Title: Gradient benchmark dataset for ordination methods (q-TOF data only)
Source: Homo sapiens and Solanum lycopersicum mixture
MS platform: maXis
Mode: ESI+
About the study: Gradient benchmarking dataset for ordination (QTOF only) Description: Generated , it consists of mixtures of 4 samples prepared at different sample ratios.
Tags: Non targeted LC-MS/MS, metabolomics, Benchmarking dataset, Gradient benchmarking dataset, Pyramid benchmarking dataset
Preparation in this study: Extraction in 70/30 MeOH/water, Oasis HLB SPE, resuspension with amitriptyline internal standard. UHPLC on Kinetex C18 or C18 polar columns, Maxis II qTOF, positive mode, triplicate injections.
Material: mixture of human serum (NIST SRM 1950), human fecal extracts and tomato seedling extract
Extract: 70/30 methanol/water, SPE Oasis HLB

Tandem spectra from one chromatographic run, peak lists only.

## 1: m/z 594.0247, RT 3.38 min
89.0597=31|133.0869=100|144.0782=14|166.0864=23|177.1116=51|178.1185=17|221.1377=31|283.1739=30|285.1631=13|300.1851=13

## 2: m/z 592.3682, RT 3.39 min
87.0396=10|89.0563=15|102.0642=10|124.0794=13|133.0847=100|177.1116=76|221.1405=15|283.1776=16|305.1552=9|470.2647=9

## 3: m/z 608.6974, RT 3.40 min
89.0598=19|133.0849=100|144.0744=16|166.0890=14|177.1104=73|210.1134=17|221.1384=14|283.1746=23|287.1455=15|437.2340=19

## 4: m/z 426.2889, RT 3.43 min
108.0837=5|121.0644=7|122.0954=12|126.0894=5|178.0871=11|190.0866=10|272.1595=7|300.1841=20|301.1917=100|302.1933=16

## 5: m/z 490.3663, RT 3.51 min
135.0790=28|147.0805=16|149.0964=17|161.1316=29|255.2106=36|256.2152=9|273.2217=100|274.2242=26|412.3210=27|443.3138=15

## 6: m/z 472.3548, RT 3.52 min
135.0793=26|147.0807=22|149.0977=21|161.1329=25|255.2132=29|273.2211=100|274.2251=20|412.3223=30|413.3241=11|443.3132=14

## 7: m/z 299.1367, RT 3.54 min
105.0694=17|107.0480=100|121.0632=9|133.0636=63|145.0629=29|159.0758=8|202.0734=12|220.0873=7|235.1166=7|248.0845=7

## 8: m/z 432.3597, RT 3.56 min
112.0749=12|255.2090=4|273.2205=7|414.3365=100|415.3418=25|416.3449=5

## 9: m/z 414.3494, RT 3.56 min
98.0908=48|157.1004=46|161.1328=67|202.1620=63|209.0743=100|247.0875=48|255.2128=78|331.2185=45|345.1318=44|396.3205=58

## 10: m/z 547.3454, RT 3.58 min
233.0700=6|299.1764=75|300.1813=100|301.1844=28|422.2460=8|423.2512=14|424.2598=17|425.2658=6|494.0025=8|547.3480=12

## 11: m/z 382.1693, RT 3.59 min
134.0469=4|182.0489=100|183.0515=9|194.0492=28|250.1118=43|251.1130=4

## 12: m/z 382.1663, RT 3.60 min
134.0453=4|182.0488=100|183.0504=9|194.0500=25|250.1131=37|251.1164=6|252.1096=4

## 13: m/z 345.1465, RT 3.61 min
165.0692=19|166.0769=66|167.0805=8|201.0460=100|202.0484=14|203.0443=25

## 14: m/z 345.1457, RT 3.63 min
165.0709=22|166.0768=72|167.0820=8|193.0754=5|201.0452=100|202.0509=18|203.0463=26

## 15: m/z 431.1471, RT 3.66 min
112.0706=6|147.1134=6|149.1001=6|161.1316=30|162.1315=8|255.2097=23|273.2218=71|274.2244=10|414.3357=100|415.3373=29

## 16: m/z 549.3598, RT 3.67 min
166.0860=4|299.1766=53|300.1828=100|301.1901=61|302.1956=10|424.2599=59|425.2648=24|426.2744=40|427.2780=12

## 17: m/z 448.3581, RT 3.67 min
161.1314=9|255.2088=31|256.2123=9|273.2195=41|274.2235=15|383.2924=10|384.3073=6|412.3231=7|430.3313=100|431.3294=24

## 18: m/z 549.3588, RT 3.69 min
299.1752=50|300.1830=100|301.1867=20|424.2604=11|425.2670=17|426.2714=5

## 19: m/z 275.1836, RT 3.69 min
164.0725=30|198.1136=39|211.1228=29|212.1330=30|225.1398=56|226.1445=68|227.1530=55|239.1527=34|240.1628=32|241.1699=100

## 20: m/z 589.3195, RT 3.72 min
297.1252=10|299.1386=41|406.2066=5|464.2140=32|465.2213=13|466.2316=100|467.2322=20

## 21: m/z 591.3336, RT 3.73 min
299.1390=44|300.1425=7|466.2335=100|467.2372=29|468.2393=5

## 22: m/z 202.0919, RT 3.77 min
103.0529=26|115.0542=15|117.0676=43|127.0544=22|128.0579=8|131.0501=8|145.0639=100|146.0652=15|155.0606=77|156.0636=9

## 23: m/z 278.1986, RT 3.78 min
105.0687=38|117.0691=38|178.0773=33|179.0850=41|191.0854=100|203.0849=34|204.0932=38|205.1009=59|218.1090=75|233.1331=58

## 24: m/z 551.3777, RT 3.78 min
300.1827=6|301.1908=56|302.1942=11|426.2749=100|427.2786=26|428.2786=4

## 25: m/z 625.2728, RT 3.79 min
477.9895=6|540.0072=15|541.0103=4|558.0184=5|622.0306=100|623.0334=32

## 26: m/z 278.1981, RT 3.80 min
105.0684=35|117.0695=43|155.0854=31|179.0849=35|191.0855=100|203.0861=33|204.0922=34|205.1008=54|218.1096=69|233.1325=56

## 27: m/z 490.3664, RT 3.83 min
161.1322=20|255.2111=19|273.2215=55|274.2251=11|383.2944=29|412.3206=33|413.3234=9|430.3316=100|431.3346=29|472.3426=15

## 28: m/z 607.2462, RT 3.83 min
168.1029=22|275.1776=9|293.1883=11|301.1582=9|315.0509=100|316.0606=14|464.2166=21|465.2278=17|480.1318=7|589.3025=10

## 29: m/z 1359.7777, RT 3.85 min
187.1478=24|201.1639=22|203.1796=25|235.1337=29|391.3001=27|437.3051=100|438.3089=30|453.3001=27|455.3170=46|481.2956=27

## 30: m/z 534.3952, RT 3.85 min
161.1351=10|281.2271=12|299.2369=35|317.2473=25|427.3202=25|456.3491=37|457.3495=14|474.3590=100|475.3636=30|516.3623=15

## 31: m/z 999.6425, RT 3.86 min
187.1483=55|189.1633=29|201.1635=42|235.1349=63|391.2992=46|419.2942=26|435.2920=39|437.3063=100|455.3108=54|481.2939=52

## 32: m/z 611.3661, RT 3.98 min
109.0980=7|147.0409=7|149.0534=7|150.0936=36|165.0547=7|168.1021=100|233.1631=12|275.1769=39|293.1845=68|294.1854=10

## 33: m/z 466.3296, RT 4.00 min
157.1008=18|158.0810=27|199.1477=34|209.1331=40|213.1652=36|227.1402=31|227.1764=19|319.2418=37|337.2522=68|412.2844=100

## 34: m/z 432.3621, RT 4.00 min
112.0750=18|161.1328=10|255.2134=6|271.2035=5|412.3235=9|413.3244=7|414.3369=100|415.3410=24|416.3463=5|430.3318=6

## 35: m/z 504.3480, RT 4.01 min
114.0603=11|147.1152=11|161.1327=22|179.0720=10|210.1102=12|255.2115=25|273.2207=100|274.2229=19|444.3103=47|445.3083=25

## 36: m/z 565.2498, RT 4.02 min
121.0631=20|164.0716=11|171.0453=15|247.0773=44|263.0720=22|265.0869=100|266.0912=20|291.0657=50|292.0661=11|402.1708=13

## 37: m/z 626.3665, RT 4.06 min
293.0818=5|307.0970=9|325.1072=27|326.1094=7|351.0845=14|414.2994=7|541.0091=13|622.0328=7|623.0316=100|624.0357=33

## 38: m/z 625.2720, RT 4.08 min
325.1078=12|351.0863=8|393.9715=4|475.9924=4|477.9903=7|540.0068=16|541.0096=4|558.0163=6|622.0297=100|623.0323=31

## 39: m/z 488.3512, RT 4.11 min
161.1326=46|165.0912=19|271.2039=80|272.2100=19|381.2796=38|410.3067=69|411.3038=15|428.3168=100|429.3196=32|430.3195=13

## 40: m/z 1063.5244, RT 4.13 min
145.0481=11|163.0597=13|295.1015=11|325.1112=8|331.2277=17|427.2839=11|445.2956=100|446.2991=34|447.3041=5|607.3391=10

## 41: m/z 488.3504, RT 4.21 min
161.1315=24|271.2054=78|272.2089=15|381.2789=37|382.2832=9|410.3053=43|411.3068=12|428.3156=100|429.3192=33|470.3262=15

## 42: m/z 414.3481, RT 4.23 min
126.1245=19|147.0440=14|147.1173=14|151.1137=14|157.0996=28|159.1149=20|253.1955=100|271.2083=50|396.3259=69|397.3217=20

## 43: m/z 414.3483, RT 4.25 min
121.1014=20|157.1012=27|159.1168=24|175.1112=17|253.1952=100|254.1948=16|271.2059=67|272.2115=15|396.3247=86|397.3272=17

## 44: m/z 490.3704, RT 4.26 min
255.2119=41|271.2040=17|273.2212=47|383.2948=30|412.3221=40|413.3263=12|428.3169=17|430.3325=100|431.3357=35|472.3427=18

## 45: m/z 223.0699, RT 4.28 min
169.0343=26|171.0109=10|191.0015=80|191.9990=16|207.0326=52|208.0346=30|209.0122=100|210.0145=13|211.0100=16|214.9874=18

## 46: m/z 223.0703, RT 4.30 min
169.0366=31|189.0186=14|190.9985=72|192.0015=24|192.9971=18|207.0320=87|208.0327=11|209.0109=100|210.0115=18|214.9863=17

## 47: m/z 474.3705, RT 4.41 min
149.0962=25|161.1317=30|163.1108=13|255.2115=33|273.2228=100|274.2254=18|385.3140=28|396.3254=18|414.3361=98|415.3422=31

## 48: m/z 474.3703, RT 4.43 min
149.0951=20|161.1329=29|255.2120=29|273.2217=100|274.2256=16|385.3101=23|396.3257=12|414.3371=82|415.3396=21|456.3473=9

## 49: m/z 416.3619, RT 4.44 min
145.0988=14|147.1138=21|161.1322=100|162.1382=14|169.1003=14|255.2106=69|273.2219=88|274.2203=21|398.3406=88|399.3492=30

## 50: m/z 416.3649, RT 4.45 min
147.1159=19|159.1160=13|161.1320=100|162.1346=12|255.2110=76|256.2139=13|273.2210=98|274.2241=18|398.3414=91|399.3434=26

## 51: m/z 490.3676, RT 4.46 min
161.1329=8|255.2102=34|273.2213=41|383.2952=29|384.2967=8|412.3216=30|413.3243=9|430.3313=100|431.3352=27|472.3414=13

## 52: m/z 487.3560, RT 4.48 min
147.1170=6|161.0960=7|161.1313=9|165.0908=5|255.2108=37|273.2215=50|383.2956=30|412.3214=36|430.3329=100|472.3422=15

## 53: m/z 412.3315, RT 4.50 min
124.1091=29|126.1288=34|149.1306=69|159.0815=27|159.1196=25|161.1311=37|269.1906=100|270.1930=33|331.2162=35|394.3116=89

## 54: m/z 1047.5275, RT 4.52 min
120.0798=6|145.0547=8|204.0840=8|274.0922=7|315.2283=16|411.2928=11|429.2992=100|430.3027=28|591.3497=17|592.3636=11

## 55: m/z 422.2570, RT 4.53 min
130.0643=100|131.0681=8|150.0898=5|168.1010=27|180.1009=37|293.1826=7|295.1391=5

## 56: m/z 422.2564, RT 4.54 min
108.0798=8|130.0641=100|131.0659=11|168.0999=28|169.1062=4|180.1011=27|293.1860=7

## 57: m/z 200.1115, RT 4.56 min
106.0674=21|107.0733=19|108.0418=19|109.0525=100|110.0557=16|125.9602=5|155.0810=8|169.0583=5|185.0813=7|198.0883=5

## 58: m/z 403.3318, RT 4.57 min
145.1019=13|159.1171=15|161.1341=15|241.2000=17|253.2023=16|281.2243=15|339.2224=18|385.3074=19|400.3590=72|401.3613=100

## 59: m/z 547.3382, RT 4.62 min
255.1491=38|256.1541=7|422.2433=100|423.2463=26

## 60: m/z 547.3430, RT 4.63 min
255.1496=44|256.1520=8|422.2436=100|423.2477=29|424.2491=4

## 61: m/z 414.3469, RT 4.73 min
147.1172=16|161.1317=74|162.1331=24|253.1947=16|255.2102=17|271.2065=100|272.2096=20|396.3253=78|397.3297=26|398.3365=15

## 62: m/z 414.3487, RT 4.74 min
114.0893=10|126.1275=17|159.1156=10|161.1330=93|162.1352=10|253.1953=15|271.2056=100|272.2104=20|396.3257=80|397.3298=22

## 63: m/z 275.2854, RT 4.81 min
88.0551=5|88.0735=17|89.0779=5|102.0906=18|106.0864=45|203.9347=7|212.2342=6|230.2486=17|256.2631=100|257.2636=19

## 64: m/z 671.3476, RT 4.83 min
147.0462=20|329.1049=19|347.0969=30|365.1067=20|409.1724=31|509.2729=100|509.3187=19|602.0251=54|622.0423=19|623.0209=24

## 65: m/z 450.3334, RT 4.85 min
149.1329=31|175.1475=28|201.1632=89|215.1787=32|252.1598=35|321.2603=76|339.2673=96|340.2697=31|414.3024=100|415.3039=35

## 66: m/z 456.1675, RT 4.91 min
109.1009=6|157.0964=6|159.1180=8|255.2138=6|263.0798=100|281.0894=8|291.0734=7|309.0862=15|399.3294=18|400.3347=9

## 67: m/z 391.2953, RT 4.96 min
133.0992=25|159.1175=31|187.1478=26|199.1490=27|201.1646=32|213.1632=28|215.1796=100|309.2573=40|327.2684=54|355.2623=27

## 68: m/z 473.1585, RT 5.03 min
107.0856=41|150.1221=30|189.1057=30|271.0898=38|329.1981=31|337.2123=43|341.1098=43|361.1376=100|413.1711=33|445.1146=51

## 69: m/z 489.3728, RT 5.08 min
147.1166=28|159.1143=26|177.1644=36|187.1488=35|189.1632=72|201.1621=84|205.1591=100|219.1762=73|407.3297=71|425.3461=27

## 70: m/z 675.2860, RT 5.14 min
555.2031=28|556.1877=18|573.2167=18|575.2062=18|643.2382=18|644.2493=29|645.2521=19|660.2433=100|661.2463=85|662.2430=34

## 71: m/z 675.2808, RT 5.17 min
412.3689=45|452.1033=27|523.3951=27|643.2480=38|644.2431=69|645.2479=38|646.2601=44|660.2534=100|661.2382=33|662.2494=31

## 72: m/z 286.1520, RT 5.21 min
115.0549=18|135.0430=34|136.0491=4|143.0486=22|171.0454=17|172.0477=5|173.0567=10|201.0531=100|202.0577=13

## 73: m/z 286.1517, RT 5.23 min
115.0532=21|135.0430=26|143.0480=21|159.0433=5|171.0432=20|173.0590=9|201.0541=100|202.0579=14

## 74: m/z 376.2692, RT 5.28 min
208.1439=31|209.1284=61|218.1286=34|275.1782=34|292.2023=100|293.1881=54|302.1866=94|303.1902=17|305.2967=24|358.2543=10

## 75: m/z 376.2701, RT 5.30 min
125.0696=13|208.1453=19|209.1279=68|210.1313=13|218.1281=32|275.1759=48|292.2014=95|293.1876=62|302.1863=100|303.1885=19

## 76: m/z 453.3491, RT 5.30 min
119.0823=26|133.1008=22|145.1001=29|159.1149=23|173.1321=24|187.1462=33|189.1618=45|201.1638=100|215.1799=33|219.1734=38

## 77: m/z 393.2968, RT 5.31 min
209.1305=7|292.2003=19|293.1874=15|302.1894=21|376.2585=100|377.2638=12|378.2595=9

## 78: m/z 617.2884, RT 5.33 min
283.0190=100|284.0261=9|335.2149=14|335.2621=31|336.2603=13|393.9668=9|413.9744=8|455.9936=12|540.0057=42|558.0161=18

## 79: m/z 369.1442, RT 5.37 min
117.0324=13|145.0275=63|146.0316=10|149.0589=13|161.0589=22|177.0549=100|178.0556=9|221.0578=9|253.0853=28|285.1104=13

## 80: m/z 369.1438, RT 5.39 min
117.0322=16|137.0578=7|145.0276=78|146.0321=10|149.0588=10|161.0605=16|177.0541=100|178.0582=11|253.0856=21|285.1142=14

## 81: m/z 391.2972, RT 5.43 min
145.1010=62|147.1163=25|149.1324=22|199.1468=27|201.1629=25|213.1633=22|215.1789=29|309.2573=100|337.2514=33|355.2625=54

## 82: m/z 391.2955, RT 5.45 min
145.1001=63|149.1317=21|199.1479=30|201.1633=23|213.1632=27|215.1784=26|309.2572=100|310.2607=20|337.2515=22|355.2624=44

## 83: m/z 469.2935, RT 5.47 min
93.0674=31|97.0283=62|101.0235=39|107.0837=32|121.0997=62|131.0818=40|135.1169=35|159.1154=38|215.1747=33|307.2249=100

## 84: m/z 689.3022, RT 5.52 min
497.1862=29|540.0045=34|556.1904=31|602.0231=42|657.2543=56|658.2559=100|659.2627=61|660.2655=33|671.2668=52|673.2767=29

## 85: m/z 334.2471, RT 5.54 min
86.0946=51|91.0560=15|97.0645=9|112.0747=37|123.0430=100|124.0450=16|163.0766=11|189.0979=15|200.0972=8|224.1965=21

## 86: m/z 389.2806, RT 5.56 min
145.1022=40|147.1174=100|159.1154=31|161.1306=38|197.1314=31|199.1476=54|213.1650=43|215.1774=40|325.2532=77|353.2479=40

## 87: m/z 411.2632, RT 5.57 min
105.0706=43|147.1163=48|159.1143=45|197.1354=47|239.1453=42|263.1677=100|330.2073=40|339.2252=43|340.2384=40|353.2564=40

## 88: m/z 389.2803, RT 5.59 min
145.1011=51|147.1161=100|159.1176=18|197.1326=20|199.1479=33|213.1638=34|307.2424=19|325.2527=80|335.2354=19|353.2475=25

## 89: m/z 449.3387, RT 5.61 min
137.0581=13|145.1000=19|159.1183=21|175.1451=15|189.1628=45|281.2239=20|287.2047=17|299.2336=13|305.2100=100|317.2465=50

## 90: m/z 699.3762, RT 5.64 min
228.0606=6|277.1425=8|347.0940=11|358.1644=24|365.1043=12|413.2362=7|437.1934=11|537.3024=100|538.3058=23|539.3007=9

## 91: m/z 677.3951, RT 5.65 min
135.1160=12|149.1320=13|163.1476=11|173.1318=12|187.1484=11|243.2110=25|261.2216=100|262.2245=17|335.2580=21|353.2688=18

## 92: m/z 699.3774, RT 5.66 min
277.1353=12|347.0988=6|358.1635=30|358.6634=19|365.1024=17|366.1047=5|421.1250=8|537.3019=100|538.3073=19|539.3035=5

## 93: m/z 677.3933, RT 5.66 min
121.1002=14|135.1162=18|149.1320=13|163.1474=12|173.1318=14|243.2110=24|261.2213=100|262.2235=19|335.2590=28|353.2678=14

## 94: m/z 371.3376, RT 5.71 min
147.1193=6|159.1181=5|213.1646=10|247.9319=7|268.2287=6|268.2627=100|269.2652=20|270.2693=5|337.2576=5|355.2668=8

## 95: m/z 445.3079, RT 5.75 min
165.1252=30|173.0956=29|227.1416=32|265.1564=24|301.1783=31|331.2255=24|391.2597=24|409.2732=57|427.2816=100|428.2821=28

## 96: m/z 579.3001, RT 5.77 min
121.0999=10|149.1308=11|159.1154=11|163.1469=12|173.1303=10|243.2107=25|261.2206=100|262.2242=19|335.2568=13|353.2668=15

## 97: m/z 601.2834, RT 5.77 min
249.0052=11|341.0486=6|375.2513=100|376.2542=24|377.2508=4|467.2852=5

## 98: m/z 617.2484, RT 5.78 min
264.9707=44|282.9828=60|300.9894=100|301.9907=21|317.1803=58|335.1896=62|391.2184=23|540.0081=27|557.2082=19|558.0267=18

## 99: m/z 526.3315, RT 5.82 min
145.0993=28|147.1164=9|149.1307=14|199.1472=12|201.1639=9|309.2588=100|310.2614=21|337.2525=21|355.2624=32|373.2772=8

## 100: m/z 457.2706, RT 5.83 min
98.9867=5|109.0996=7|123.1142=7|155.0130=16|173.0301=6|285.2426=100|286.2453=14|339.2192=4|391.1434=5|441.3049=7
